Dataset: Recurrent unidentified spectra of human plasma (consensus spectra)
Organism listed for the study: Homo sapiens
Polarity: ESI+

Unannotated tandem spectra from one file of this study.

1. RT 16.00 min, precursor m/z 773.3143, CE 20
{"peaks": [[175.119,35],[242.077,17],[274.188,6],[283.033,12],[331.209,13],[343.125,11],[371.120,59],[372.122,7],[388.230,18],[428.141,18],[445.252,100],[446.254,16],[469.097,28],[525.157,8],[543.168,34],[544.170,6],[574.294,66],[575.296,16],[641.144,13],[645.331,98],[646.334,26],[690.236,26],[691.238,7],[724.326,45],[724.827,26],[725.328,8],[758.415,35],[773.317,14]]}

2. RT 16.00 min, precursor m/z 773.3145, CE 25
{"peaks": [[175.119,23],[185.056,8],[242.077,42],[283.032,8],[284.088,10],[325.114,8],[331.208,10],[343.125,24],[371.120,73],[372.123,9],[388.230,16],[428.141,24],[445.252,90],[446.254,13],[456.136,8],[469.095,9],[525.157,19],[543.168,39],[544.171,7],[574.294,61],[575.297,13],[645.331,100],[646.334,26],[672.227,8],[690.236,22],[691.239,7],[758.415,37],[759.418,11]]}

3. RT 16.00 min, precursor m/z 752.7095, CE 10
{"peaks": [[173.129,10],[201.124,32],[202.127,2],[227.140,2],[243.134,2],[272.160,49],[273.164,6],[662.325,7],[662.660,5],[662.993,2],[686.004,4],[686.339,6],[686.670,1],[752.710,100]]}

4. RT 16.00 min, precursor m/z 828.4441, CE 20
{"peaks": [[80.944,2],[298.148,2],[304.174,1],[510.229,3],[609.297,3],[706.412,2],[775.080,1],[775.415,2],[775.750,1],[792.620,1],[792.871,1],[793.123,1],[798.760,3],[799.094,3],[799.432,1],[822.774,1],[828.443,100]]}

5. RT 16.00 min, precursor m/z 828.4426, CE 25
{"peaks": [[70.062,6],[80.944,3],[110.068,21],[116.067,3],[209.100,3],[287.148,6],[298.148,10],[304.175,7],[322.148,3],[421.181,3],[510.229,14],[511.232,4],[609.298,11],[610.300,3],[706.408,3],[706.911,5],[765.749,5],[766.085,5],[766.418,4],[775.081,8],[775.415,11],[775.749,7],[798.759,7],[799.094,12],[799.428,10],[822.440,3],[822.773,3],[828.443,100]]}

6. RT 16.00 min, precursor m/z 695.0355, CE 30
{"peaks": [[70.065,100],[71.068,3],[72.080,17],[86.096,80],[87.099,4],[110.071,19],[127.086,10],[129.102,21],[155.081,32],[157.097,9],[161.092,4],[197.165,3],[209.103,2],[225.160,4],[252.134,4],[298.151,9],[310.140,3],[350.146,3],[379.678,3],[415.196,3],[418.209,4],[421.183,3],[459.719,10],[460.220,5],[464.213,5],[510.230,11],[511.233,2]]}

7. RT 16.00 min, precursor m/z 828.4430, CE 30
{"peaks": [[70.062,23],[72.078,9],[110.068,100],[209.101,10],[287.148,20],[298.149,27],[304.174,16],[322.149,14],[350.144,13],[421.181,9],[464.212,7],[492.219,5],[510.229,24],[511.232,5],[609.298,12],[706.411,17],[706.912,12],[707.414,5],[765.749,7],[766.082,8],[766.418,5],[775.080,8],[775.416,12],[775.749,6],[783.449,6],[799.094,9],[799.429,5],[828.443,30]]}

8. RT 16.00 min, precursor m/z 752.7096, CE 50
{"peaks": [[60.045,6],[70.066,100],[84.045,27],[84.081,12],[86.097,59],[87.056,9],[89.071,6],[101.071,19],[102.055,7],[110.072,23],[128.107,5],[129.103,13],[132.102,5],[136.076,31],[141.103,7],[156.077,8],[169.097,5],[173.129,82],[174.132,6],[200.103,5],[201.124,19],[207.113,6],[215.139,5],[225.099,8],[233.129,30],[240.135,5],[261.124,12],[332.160,5]]}

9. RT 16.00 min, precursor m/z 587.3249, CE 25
{"peaks": [[70.065,49],[84.045,22],[84.081,5],[86.097,56],[101.071,43],[102.055,18],[129.066,6],[129.102,5],[197.129,68],[198.133,8],[215.139,61],[216.143,6],[225.124,31],[229.155,100],[230.158,11],[241.082,5],[242.150,8],[243.134,13],[258.108,9],[316.187,12],[353.182,37],[354.185,6],[398.732,4],[467.913,6],[582.823,9],[583.073,10],[583.323,10],[583.575,4]]}

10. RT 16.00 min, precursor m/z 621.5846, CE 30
{"peaks": [[70.063,100],[71.066,4],[72.078,4],[86.094,14],[110.069,9],[127.084,4],[155.080,12],[287.149,5],[298.149,6],[304.176,4],[310.138,4],[350.145,3],[365.678,3],[379.676,9],[380.178,4],[409.207,3],[411.192,5],[415.195,4],[421.182,3],[459.719,32],[460.220,15],[460.722,4],[464.213,3],[510.230,15],[511.233,4],[536.756,11],[537.257,6],[609.299,5]]}

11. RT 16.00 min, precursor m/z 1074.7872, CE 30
{"peaks": [[70.061,18],[110.067,100],[111.071,5],[186.120,7],[235.116,12],[263.136,58],[264.139,9],[273.132,7],[301.126,9],[333.164,5],[351.174,8],[364.174,6],[372.164,5],[382.185,19],[383.188,4],[400.195,22],[401.198,5],[443.200,4],[492.217,3],[898.956,4],[916.713,4],[916.965,4],[934.224,4],[934.474,8],[934.723,9],[934.974,6],[1002.757,4],[1048.869,5]]}

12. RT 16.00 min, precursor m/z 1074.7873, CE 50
{"peaks": [[70.061,33],[72.077,8],[83.056,8],[86.056,3],[86.092,4],[93.041,6],[110.067,100],[111.071,5],[127.083,4],[141.098,4],[155.078,3],[169.093,3],[171.073,3],[186.120,5],[209.100,3],[213.083,3],[219.120,3],[225.095,6],[235.115,3],[263.136,5],[310.137,6],[333.164,4],[350.143,2],[351.174,2],[364.174,3]]}

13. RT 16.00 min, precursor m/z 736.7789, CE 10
{"peaks": [[733.780,1],[736.779,100]]}

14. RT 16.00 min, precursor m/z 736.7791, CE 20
{"peaks": [[129.100,2],[136.073,1],[186.121,5],[214.116,3],[351.176,2],[681.353,1],[694.156,5],[694.357,10],[694.557,9],[694.757,5],[694.958,4],[716.167,2],[716.368,2],[716.570,1],[723.129,1],[730.171,1],[733.177,5],[733.377,12],[733.576,16],[733.777,12],[733.975,7],[734.178,4],[734.377,2],[736.779,100]]}

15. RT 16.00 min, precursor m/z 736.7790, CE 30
{"peaks": [[70.062,9],[72.078,7],[84.078,19],[86.094,15],[110.069,29],[120.078,24],[129.100,100],[130.103,6],[136.073,12],[169.095,5],[186.121,35],[214.117,6],[225.096,8],[226.153,18],[276.169,5],[299.137,5],[327.132,4],[333.165,8],[351.176,12],[383.191,5],[516.248,5],[664.343,6],[694.357,6],[694.557,5],[698.335,4],[707.339,24],[707.842,18],[708.343,7]]}

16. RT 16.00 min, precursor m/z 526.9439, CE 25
{"peaks": [[60.044,40],[70.065,15],[74.060,10],[84.044,8],[84.081,10],[86.096,18],[87.055,13],[88.039,13],[101.070,5],[110.071,8],[120.080,100],[121.084,8],[129.102,47],[136.048,11],[136.075,13],[175.119,17],[180.105,5],[186.123,7],[207.112,5],[226.155,11],[227.102,6],[255.145,5],[272.172,78],[273.175,9],[317.124,5],[359.203,27],[360.207,4],[445.722,7]]}

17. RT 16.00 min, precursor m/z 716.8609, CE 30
{"peaks": [[70.062,76],[72.078,37],[86.094,4],[110.069,100],[111.072,6],[141.100,4],[169.095,7],[186.122,41],[213.085,6],[214.117,6],[225.096,6],[263.137,95],[264.141,15],[310.138,7],[333.165,10],[351.176,9],[421.700,10],[422.201,4],[443.202,4],[480.207,5],[527.740,15],[528.241,8],[577.274,15],[577.775,10],[656.342,4],[681.508,4],[681.675,4],[709.621,5]]}

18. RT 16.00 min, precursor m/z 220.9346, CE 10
{"peaks": [[89.060,8],[90.976,100],[97.991,4],[116.002,4],[133.086,10],[134.012,7],[137.987,18],[139.018,17],[139.963,7],[156.969,5],[157.028,32],[157.974,9],[162.007,3],[175.028,10],[175.039,3],[175.075,3],[177.091,14],[179.070,91],[180.033,3],[181.072,4],[193.003,3],[193.086,26],[197.048,9],[198.001,40],[198.044,7],[198.978,4],[203.070,8],[220.934,12]]}

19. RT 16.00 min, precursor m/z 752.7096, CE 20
{"peaks": [[70.065,4],[86.097,10],[141.102,3],[169.097,2],[173.129,51],[174.132,4],[189.124,3],[201.124,100],[202.127,10],[215.139,8],[227.139,5],[233.128,3],[243.134,13],[261.123,4],[272.161,51],[273.164,6],[300.155,9],[332.161,2],[385.244,4],[413.239,3],[662.326,7],[662.659,6],[662.993,4],[686.337,3],[696.366,2]]}

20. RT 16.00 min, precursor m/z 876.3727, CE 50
{"peaks": [[70.029,6],[84.045,32],[86.097,27],[87.056,6],[88.040,12],[96.045,5],[102.055,29],[103.055,6],[115.051,6],[120.081,100],[121.085,4],[127.051,9],[130.050,6],[132.081,6],[141.066,16],[146.097,5],[155.118,4],[159.077,8],[169.061,21],[170.045,6],[173.093,5],[181.061,4],[187.072,18],[189.103,6],[217.098,6],[233.165,5],[235.108,7],[244.093,5]]}

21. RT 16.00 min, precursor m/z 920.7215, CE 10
{"peaks": [[920.722,47],[920.972,100]]}

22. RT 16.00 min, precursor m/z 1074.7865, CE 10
{"peaks": [[1071.541,3],[1074.787,100]]}

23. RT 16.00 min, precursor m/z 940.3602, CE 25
{"peaks": [[80.948,4],[102.055,4],[182.081,6],[213.087,5],[241.082,6],[243.134,3],[259.075,24],[277.086,100],[278.089,5],[324.119,4],[342.129,4],[370.125,34],[372.159,5],[388.117,28],[390.170,12],[406.128,25],[407.156,3],[425.167,7],[499.149,14],[517.160,91],[518.163,8],[582.205,12],[618.208,8],[628.192,10],[646.202,50],[647.206,8],[667.291,3],[695.288,4]]}

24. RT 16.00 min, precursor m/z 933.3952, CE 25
{"peaks": [[86.097,19],[120.081,100],[185.129,12],[187.071,35],[201.087,25],[233.165,37],[244.093,39],[255.109,9],[258.108,17],[261.160,34],[263.103,11],[283.104,19],[284.088,22],[301.114,23],[302.098,26],[320.124,27],[332.198,17],[341.109,11],[359.119,15],[376.187,9],[380.120,11],[398.130,13],[403.161,32],[412.146,20],[416.141,11],[421.172,12],[431.157,22],[455.151,16]]}

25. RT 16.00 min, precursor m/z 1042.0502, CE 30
{"peaks": [[70.061,13],[86.093,14],[110.068,73],[195.073,7],[209.100,26],[298.148,73],[299.151,7],[310.137,7],[322.148,14],[350.143,37],[352.123,20],[403.170,7],[413.175,9],[418.206,10],[421.181,32],[423.160,10],[446.201,7],[449.212,7],[464.211,17],[492.218,20],[510.228,100],[511.231,23],[563.279,8],[600.344,10],[609.297,31],[610.301,8],[1011.593,7],[1042.049,11]]}

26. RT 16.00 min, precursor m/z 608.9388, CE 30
{"peaks": [[70.065,100],[71.068,4],[86.096,14],[110.071,42],[120.081,3],[127.086,6],[143.118,36],[155.081,10],[184.073,4],[217.133,3],[263.139,73],[264.142,11],[273.135,2],[280.140,3],[310.140,3],[337.138,5],[372.168,4],[400.197,3],[407.157,4],[443.204,3],[492.211,8],[501.214,2]]}

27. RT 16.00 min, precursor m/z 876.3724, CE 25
{"peaks": [[86.097,28],[102.055,16],[115.050,12],[120.081,100],[185.129,17],[187.072,66],[201.087,34],[233.165,52],[244.093,54],[258.108,22],[261.160,51],[263.103,14],[284.088,16],[301.114,12],[302.098,21],[315.130,13],[320.124,34],[332.197,27],[341.109,22],[355.125,28],[359.119,20],[373.134,15],[380.120,17],[398.131,29],[403.161,14],[416.142,31],[431.157,13],[527.173,13]]}

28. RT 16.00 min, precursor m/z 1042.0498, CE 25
{"peaks": [[70.061,4],[80.944,7],[86.092,3],[110.067,16],[132.983,5],[134.999,5],[175.031,3],[209.100,9],[298.148,55],[299.151,4],[322.148,4],[350.143,14],[352.122,3],[413.175,3],[421.181,16],[464.211,5],[492.217,14],[510.228,100],[511.232,20],[520.250,4],[563.279,4],[600.343,6],[609.297,44],[610.299,9],[841.488,4],[842.492,3],[1011.591,6],[1042.049,82]]}

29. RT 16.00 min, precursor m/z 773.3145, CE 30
{"peaks": [[88.039,12],[102.055,9],[120.081,11],[155.045,16],[175.119,29],[185.056,15],[214.082,20],[242.077,75],[284.087,19],[325.114,16],[341.109,11],[343.125,34],[371.120,57],[388.230,13],[428.141,24],[445.251,84],[446.254,13],[456.136,15],[497.162,12],[525.157,26],[543.168,34],[574.294,52],[575.297,11],[645.331,100],[646.334,23],[690.235,16],[758.415,39],[759.418,11]]}

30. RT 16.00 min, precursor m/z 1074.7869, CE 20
{"peaks": [[80.943,4],[110.067,6],[263.135,21],[400.194,19],[842.391,1],[1009.499,1],[1009.747,1],[1009.757,1],[1048.868,1],[1070.540,1],[1074.788,100]]}

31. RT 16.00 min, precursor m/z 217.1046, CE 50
{"peaks": [[53.939,5],[55.054,14],[55.935,100],[56.965,32],[60.044,9],[67.054,7],[72.937,19],[74.931,2],[79.054,9],[84.960,10],[86.977,5],[90.948,57],[91.054,19],[93.070,8],[96.961,22],[104.987,13],[105.070,16],[107.950,12],[113.963,6],[114.972,49],[118.942,10],[129.070,6],[130.966,9],[131.974,7],[132.982,7],[135.945,15],[148.977,6],[194.944,7]]}

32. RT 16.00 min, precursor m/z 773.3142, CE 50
{"peaks": [[70.065,42],[72.081,71],[84.044,23],[86.096,36],[88.039,33],[102.055,51],[112.087,14],[115.086,13],[116.070,17],[120.080,99],[127.050,100],[129.102,30],[155.045,50],[158.092,34],[168.076,15],[175.119,52],[185.055,27],[187.071,15],[196.071,18],[214.082,58],[233.165,12],[238.082,15],[242.077,50],[243.145,21],[256.092,15],[284.087,20],[325.114,12],[445.251,20]]}

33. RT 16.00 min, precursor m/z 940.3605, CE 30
{"peaks": [[56.050,9],[84.045,5],[86.097,7],[102.055,13],[167.082,5],[182.082,6],[195.077,8],[213.087,13],[241.082,19],[249.091,5],[259.075,48],[277.086,100],[278.089,5],[324.119,13],[342.130,8],[352.114,10],[370.125,51],[388.117,25],[390.170,5],[406.128,14],[407.157,5],[425.167,7],[453.162,6],[499.149,15],[517.160,56],[518.162,6],[582.205,13],[646.202,9]]}

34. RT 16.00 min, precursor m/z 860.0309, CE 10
{"peaks": [[98.008,2],[273.129,1],[277.722,2],[339.231,2],[426.395,2],[515.284,2],[643.506,2],[735.772,2],[852.599,2],[857.632,4],[860.032,100]]}

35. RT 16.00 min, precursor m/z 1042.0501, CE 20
{"peaks": [[80.944,6],[82.941,2],[132.983,1],[134.999,3],[178.228,1],[274.089,1],[298.148,13],[510.228,27],[511.231,5],[609.297,17],[610.300,4],[841.489,3],[1042.049,100]]}

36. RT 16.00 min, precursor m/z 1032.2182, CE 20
{"peaks": [[84.043,18],[101.069,18],[133.059,23],[136.074,41],[175.117,7],[178.227,8],[199.093,5],[227.065,9],[244.091,31],[259.138,9],[300.675,100],[301.177,29],[373.134,13],[375.234,9],[558.279,15],[558.780,5],[600.346,21],[1009.816,11],[1010.416,7],[1023.810,8],[1028.814,5],[1029.016,16],[1029.217,22],[1029.419,30],[1029.613,22],[1029.817,11],[1030.015,9],[1032.225,84]]}

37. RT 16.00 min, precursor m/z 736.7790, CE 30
{"peaks": [[70.064,12],[72.080,6],[84.080,24],[86.096,14],[101.070,3],[110.071,29],[120.080,27],[127.086,3],[129.102,100],[130.105,8],[136.075,16],[141.101,4],[169.096,4],[186.123,28],[200.139,3],[214.118,3],[225.098,6],[226.155,19],[237.134,3],[249.159,4],[255.145,4],[276.170,5],[299.138,6],[327.133,6],[333.167,6],[351.178,7],[370.244,3],[383.192,5]]}

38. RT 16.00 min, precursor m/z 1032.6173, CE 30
{"peaks": [[60.044,3],[70.065,8],[72.080,4],[84.044,28],[84.080,7],[86.096,5],[88.039,10],[91.054,9],[101.070,15],[102.054,2],[119.049,7],[129.065,2],[129.102,10],[133.060,17],[136.075,100],[137.079,8],[175.118,5],[181.097,6],[223.107,7],[226.118,2],[227.066,5],[244.092,9],[292.129,3],[299.139,3],[300.677,9],[301.178,2],[375.235,4]]}

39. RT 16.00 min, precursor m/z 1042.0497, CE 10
{"peaks": [[79.054,1],[122.052,1],[168.072,1],[223.180,1],[292.099,1],[531.128,1],[760.665,1],[879.667,1],[925.474,1],[990.231,1],[1020.362,1],[1042.048,100]]}

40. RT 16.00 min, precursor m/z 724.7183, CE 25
{"peaks": [[84.045,16],[90.055,4],[101.071,29],[102.055,5],[120.081,100],[121.085,7],[129.103,4],[165.103,7],[191.118,5],[200.103,23],[200.139,3],[201.087,24],[218.114,24],[219.113,7],[276.134,18],[277.138,2],[347.171,3],[348.155,7],[365.182,4]]}

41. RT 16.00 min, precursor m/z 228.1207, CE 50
{"peaks": [[55.054,12],[55.934,92],[56.965,99],[57.070,9],[60.938,8],[67.054,8],[70.065,8],[72.937,19],[84.080,9],[84.960,100],[90.948,43],[91.054,15],[91.955,8],[95.951,8],[102.970,29],[108.958,20],[113.964,17],[114.971,16],[116.997,7],[118.967,65],[119.975,23],[120.981,17],[130.065,28],[131.073,14],[131.974,13],[135.008,12],[136.953,14],[176.938,17]]}

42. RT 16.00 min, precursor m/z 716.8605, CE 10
{"peaks": [[716.861,32],[717.028,76],[717.194,100]]}

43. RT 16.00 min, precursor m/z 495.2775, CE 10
{"peaks": [[495.277,100]]}

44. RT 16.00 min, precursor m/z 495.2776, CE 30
{"peaks": [[184.073,1],[203.070,1],[495.277,100]]}

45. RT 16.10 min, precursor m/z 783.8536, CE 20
{"peaks": [[84.080,5],[86.095,6],[120.080,15],[129.101,100],[130.105,4],[184.072,5],[226.118,13],[240.134,15],[244.128,17],[258.144,7],[281.112,17],[337.150,2],[355.160,8],[373.171,10],[409.207,16],[410.211,3],[538.250,4],[585.251,2],[717.334,6],[717.835,2],[783.853,73]]}

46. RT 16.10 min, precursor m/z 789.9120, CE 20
{"peaks": [[129.100,2],[186.122,5],[214.117,3],[351.176,5],[438.209,1],[445.721,6],[446.222,2],[558.295,3],[736.633,4],[736.884,8],[737.135,7],[737.385,3],[737.636,1],[785.657,3],[785.908,7],[786.157,5],[786.409,2],[786.658,1],[789.912,100]]}

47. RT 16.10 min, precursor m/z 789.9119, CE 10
{"peaks": [[789.912,54],[790.162,100]]}

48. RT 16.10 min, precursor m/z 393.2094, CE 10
{"peaks": [[149.023,1],[324.893,1],[393.209,100]]}

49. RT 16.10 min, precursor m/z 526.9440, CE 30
{"peaks": [[60.044,31],[70.064,30],[74.059,9],[84.044,10],[84.080,21],[86.096,22],[87.055,10],[88.039,10],[101.070,9],[110.071,14],[120.080,100],[121.083,7],[129.102,72],[130.105,4],[136.075,20],[175.118,21],[186.123,5],[199.107,5],[226.155,16],[227.102,8],[255.145,5],[272.171,48],[273.175,6],[276.170,5],[298.139,4],[299.139,6],[317.124,7],[359.203,18]]}

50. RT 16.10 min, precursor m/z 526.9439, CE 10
{"peaks": [[136.048,1],[272.171,2],[517.437,1],[521.436,2],[521.771,1],[523.941,2],[524.107,5],[524.274,9],[524.442,6],[524.608,2],[524.775,1],[526.944,100]]}

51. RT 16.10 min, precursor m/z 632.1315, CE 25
{"peaks": [[86.095,8],[110.070,11],[120.079,17],[129.101,28],[186.122,36],[214.117,9],[226.154,10],[351.176,7],[445.721,20],[446.222,9],[558.295,7],[586.307,6],[589.508,31],[589.709,49],[589.910,40],[590.110,23],[590.311,9],[611.319,10],[611.519,19],[611.721,14],[611.921,11],[625.323,8],[625.723,7],[628.728,19],[628.927,31],[629.127,24],[629.328,18],[632.131,100]]}
